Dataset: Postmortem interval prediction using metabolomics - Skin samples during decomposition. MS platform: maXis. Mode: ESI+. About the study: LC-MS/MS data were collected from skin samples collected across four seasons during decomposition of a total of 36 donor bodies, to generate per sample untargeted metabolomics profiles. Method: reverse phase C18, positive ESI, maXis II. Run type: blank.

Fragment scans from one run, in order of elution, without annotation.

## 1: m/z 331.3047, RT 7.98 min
strong (>30%): 149.0597
medium (5-30%): 245.1351 147.0800 150.0706 193.0392

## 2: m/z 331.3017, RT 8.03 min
strong (>30%): 149.0607
medium (5-30%): 149.0286 150.0641 143.9752 151.0884 315.1121 291.1076 313.2439
weak (<5%): 313.2883

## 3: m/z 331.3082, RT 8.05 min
strong (>30%): 149.0627
medium (5-30%): 149.0370 316.0896 207.1268 307.2040 313.2962 148.9650 150.0658 313.2526

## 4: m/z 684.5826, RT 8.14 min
strong (>30%): 353.2819
medium (5-30%): 354.2854 353.2266
weak (<5%): 355.2883 394.3102 353.1700 355.2642

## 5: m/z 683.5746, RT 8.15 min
strong (>30%): 353.2841
medium (5-30%): 354.2859 355.2905
weak (<5%): 366.1399 365.1287 337.1136 354.2321 367.1500 633.5138 394.2915

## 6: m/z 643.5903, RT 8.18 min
strong (>30%): 171.0175 391.3063 392.3086
medium (5-30%): 172.0137 373.3207 137.0021 196.8508 391.2577 178.0376 152.9945

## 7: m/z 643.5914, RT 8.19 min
strong (>30%): 643.5899
medium (5-30%): 391.3036 171.0143 389.2715 392.3185 172.0148 341.1769 387.2203 625.6814 337.1221

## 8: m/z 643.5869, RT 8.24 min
strong (>30%): 643.5892 171.0145
medium (5-30%): 391.3126 121.0050 137.0063 153.0019 391.2645 392.3119 393.2997 155.0203

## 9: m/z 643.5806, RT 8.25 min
strong (>30%): 643.5892
medium (5-30%): 391.3123 171.0113 391.2549
weak (<5%): 153.0019 389.3047 139.0142 138.0121 392.2906 641.5852

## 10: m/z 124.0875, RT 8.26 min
strong (>30%): 124.0895

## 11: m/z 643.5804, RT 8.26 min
strong (>30%): 171.0168 391.3062 153.0067 407.2997 172.0151 392.3163 391.2703
medium (5-30%): 119.9833 121.0179 137.0085

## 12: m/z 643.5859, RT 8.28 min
strong (>30%): 643.5923 171.0153 391.3094
medium (5-30%): 153.0020 137.0094 392.3007 121.0197 393.2993 407.2953 227.9308

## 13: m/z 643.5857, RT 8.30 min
strong (>30%): 643.5838 171.0142
medium (5-30%): 392.2948 121.0152 391.3250 154.9933 172.0209 193.0646 155.0167 488.1222

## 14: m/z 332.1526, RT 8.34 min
strong (>30%): 149.0614
medium (5-30%): 137.0910 217.0760 290.1117 315.1227 330.3217 216.9277
weak (<5%): 316.0037

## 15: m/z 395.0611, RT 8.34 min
strong (>30%): 337.1048
medium (5-30%): 392.9699 379.3843 339.0753 241.1974 328.8961 393.2062 337.3160
weak (<5%): 338.0999

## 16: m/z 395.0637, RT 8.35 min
strong (>30%): 337.1018 338.1049
medium (5-30%): 221.1333 393.3012 339.0963 251.1603 363.3336 327.2269 200.9299 393.2209

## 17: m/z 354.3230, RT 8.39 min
strong (>30%): 331.2971 313.2940 331.2391
medium (5-30%): 332.2988 333.3100 211.1979 314.2891 352.1117 308.7697

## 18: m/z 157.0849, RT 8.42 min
strong (>30%): 157.0828

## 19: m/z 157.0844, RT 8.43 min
strong (>30%): 157.0844
medium (5-30%): 90.9810

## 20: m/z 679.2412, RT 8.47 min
strong (>30%): 365.1341 337.1062
medium (5-30%): 366.1385 338.1049
weak (<5%): 367.1337 339.0972 226.2299 367.2325 243.0924 643.4052

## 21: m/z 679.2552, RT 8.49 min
strong (>30%): 365.1342 337.1056
medium (5-30%): 366.1427 338.1082 365.0705
weak (<5%): 171.1178 321.2520 366.0580 366.8974 337.0297

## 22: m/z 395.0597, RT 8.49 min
strong (>30%): 337.1007
medium (5-30%): 135.0405 321.3241 377.3240 173.8682 393.2792 312.9351 337.0665
weak (<5%): 311.7816 388.9060

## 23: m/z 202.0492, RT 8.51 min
strong (>30%): 202.0477
weak (<5%): 87.0299

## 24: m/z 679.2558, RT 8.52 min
strong (>30%): 365.1358 337.1033
medium (5-30%): 365.0863 366.1248 337.0532 338.0854 338.1097
weak (<5%): 367.1440 366.0320 474.2922

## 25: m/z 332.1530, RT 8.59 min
strong (>30%): 149.0613 150.0696
medium (5-30%): 149.0337 248.0921 315.1185 80.9458 330.2371
weak (<5%): 148.9628

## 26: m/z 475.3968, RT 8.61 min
strong (>30%): 475.3942
medium (5-30%): 223.1142 170.9542 171.0127 197.0061 296.0178 338.1047 239.0661 396.1557 473.1857

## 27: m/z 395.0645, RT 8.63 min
strong (>30%): 337.1054 338.1124
medium (5-30%): 339.0972 195.1221 186.0876 300.8060 369.1674 268.9619 336.7337
weak (<5%): 338.3828

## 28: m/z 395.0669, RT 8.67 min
strong (>30%): 337.1031
medium (5-30%): 177.0974 184.2046 393.2613 223.1205 358.8927 377.3318 338.0959 338.0644 326.8976

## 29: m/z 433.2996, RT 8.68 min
strong (>30%): 433.2965
medium (5-30%): 231.0051 235.0080 228.9871 198.0052 285.2861 173.0164 212.9798 266.0919 198.9614

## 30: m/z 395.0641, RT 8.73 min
strong (>30%): 337.1053
medium (5-30%): 338.0922 337.0645 83.0605 339.1180 209.1170 327.1998 117.0940 133.0414 339.1754

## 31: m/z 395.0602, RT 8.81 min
strong (>30%): 337.1082 337.0572
medium (5-30%): 338.0818 338.1204 315.0116 266.8522 228.2235 377.0813
weak (<5%): 337.3524

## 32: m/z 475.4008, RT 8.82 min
strong (>30%): 241.1213 226.0948 216.9330 121.0144 198.9900 153.0045 473.2935 240.1200 349.1725 196.9947

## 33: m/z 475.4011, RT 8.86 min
strong (>30%): 171.0166 173.0185 239.9661 151.9806 224.1214 155.0182 239.0988 362.1697 223.1069 473.2801

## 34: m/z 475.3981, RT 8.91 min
strong (>30%): 171.0163 391.3137 433.2959 337.1035 121.0057
medium (5-30%): 205.1136 239.1324 224.1005 223.0849 172.0140

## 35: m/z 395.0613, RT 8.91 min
strong (>30%): 337.1040
medium (5-30%): 338.3397 337.0538 338.1106 96.9274 90.0544 377.3085 355.0950 338.0550 349.7499

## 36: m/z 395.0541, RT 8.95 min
strong (>30%): 337.1063 338.1113
medium (5-30%): 359.2101 393.1242 87.0429 329.2600 340.2217 377.3087 393.2370 360.1869

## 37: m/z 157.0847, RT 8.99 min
strong (>30%): 157.0840
weak (<5%): 139.0927

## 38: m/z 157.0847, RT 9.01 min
strong (>30%): 157.0866
weak (<5%): 139.1198

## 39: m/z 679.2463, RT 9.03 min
strong (>30%): 365.1342 337.1050
medium (5-30%): 366.1452 337.0572 338.1069 664.4579 663.4493 367.1320
weak (<5%): 439.2035 338.0245

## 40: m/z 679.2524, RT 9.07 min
strong (>30%): 365.1360 337.1076
medium (5-30%): 366.1350 338.1098 338.0903
weak (<5%): 663.4023 607.3910 663.4552 366.0232 439.2103

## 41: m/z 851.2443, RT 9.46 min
strong (>30%): 355.0678 299.0626 371.1014 445.1242 357.0680 372.1038 359.0224 285.0031 356.0725 446.1083

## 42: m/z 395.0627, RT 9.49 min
strong (>30%): 337.1039
medium (5-30%): 210.8829 82.9443 341.1646 124.0827 336.9739
weak (<5%): 340.8718

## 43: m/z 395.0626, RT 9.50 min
strong (>30%): 337.1019
medium (5-30%): 338.1105 337.0649 80.9402 181.1537 159.0784 379.2784 354.9635 338.0576 336.9289

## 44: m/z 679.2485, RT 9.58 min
strong (>30%): 365.1332 337.1070
medium (5-30%): 366.1408 338.1157 337.0550
weak (<5%): 367.1474 365.1956 677.5185 205.9643 334.9681

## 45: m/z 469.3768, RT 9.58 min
strong (>30%): 287.1678 95.0234 337.1187
medium (5-30%): 260.0525 354.1872 80.9348 172.1109 451.3542 424.1200 149.0201

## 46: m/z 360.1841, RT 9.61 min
strong (>30%): 163.0752
medium (5-30%): 105.0343 194.9986 164.0776 163.8609 217.0797 163.1288 167.0551

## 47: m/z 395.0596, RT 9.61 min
strong (>30%): 337.1084
medium (5-30%): 85.0687 338.1062 195.1213 378.3346 283.0694 326.2153 369.8534

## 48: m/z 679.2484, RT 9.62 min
strong (>30%): 365.1368 337.1056
medium (5-30%): 366.1413 338.0999 366.1050 365.0665 367.1396
weak (<5%): 661.6478 336.0573 495.2641

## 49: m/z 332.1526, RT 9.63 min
strong (>30%): 149.0573
medium (5-30%): 204.9560 315.1299 297.0635 295.1986

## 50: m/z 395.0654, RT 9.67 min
strong (>30%): 337.1016 338.0995
medium (5-30%): 337.0585 393.0043 195.1201 393.1863 271.0555 169.0536 375.4011
weak (<5%): 306.1048

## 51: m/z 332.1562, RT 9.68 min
strong (>30%): 149.0611
medium (5-30%): 150.0670 150.0439 273.1113 242.8483 288.9924

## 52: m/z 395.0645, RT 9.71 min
strong (>30%): 337.0996
medium (5-30%): 338.1194 315.1871 372.2024 337.0395 338.0596 377.3514 188.9149
weak (<5%): 379.3753 336.9716

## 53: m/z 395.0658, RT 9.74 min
strong (>30%): 337.0948
medium (5-30%): 338.1052 393.2888 337.0440 233.1355 367.2022 275.1561
weak (<5%): 377.3023

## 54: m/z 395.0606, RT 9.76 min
strong (>30%): 337.1106 337.0660
medium (5-30%): 338.0781 174.9798 243.0828 195.1233 338.0522 382.1566
weak (<5%): 337.1687 339.1319

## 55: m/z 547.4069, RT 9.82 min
strong (>30%): 305.1410 193.0161
medium (5-30%): 323.1490 113.1346 324.1591 306.1430 165.0154 211.0292 303.9685 306.0490

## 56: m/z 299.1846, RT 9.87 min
strong (>30%): 299.1822
medium (5-30%): 264.2354 294.0972 297.1497

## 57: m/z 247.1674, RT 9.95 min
strong (>30%): 124.0883 247.1636
medium (5-30%): 125.0933 206.1420
weak (<5%): 165.1148 189.0903

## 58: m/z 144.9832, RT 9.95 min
strong (>30%): 121.9677 144.9856
medium (5-30%): 119.9726 103.9484 117.9812 132.9627 116.9614 121.9361 133.9821 128.9389

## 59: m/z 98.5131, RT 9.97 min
strong (>30%): 96.0097 87.0064 97.0120 86.9907

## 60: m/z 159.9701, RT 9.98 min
strong (>30%): 159.9709 131.9743
medium (5-30%): 113.9676 97.9569 141.9607 84.9626 135.9690 148.9855 117.9627 150.9524

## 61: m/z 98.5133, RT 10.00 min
strong (>30%): 87.0004 96.0085 90.9509
medium (5-30%): 83.9370 96.0723

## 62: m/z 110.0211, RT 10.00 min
strong (>30%): 87.0042 99.0169 96.0121 110.0214
medium (5-30%): 88.0021 100.0136 97.0064 106.0070 88.0239 99.9503
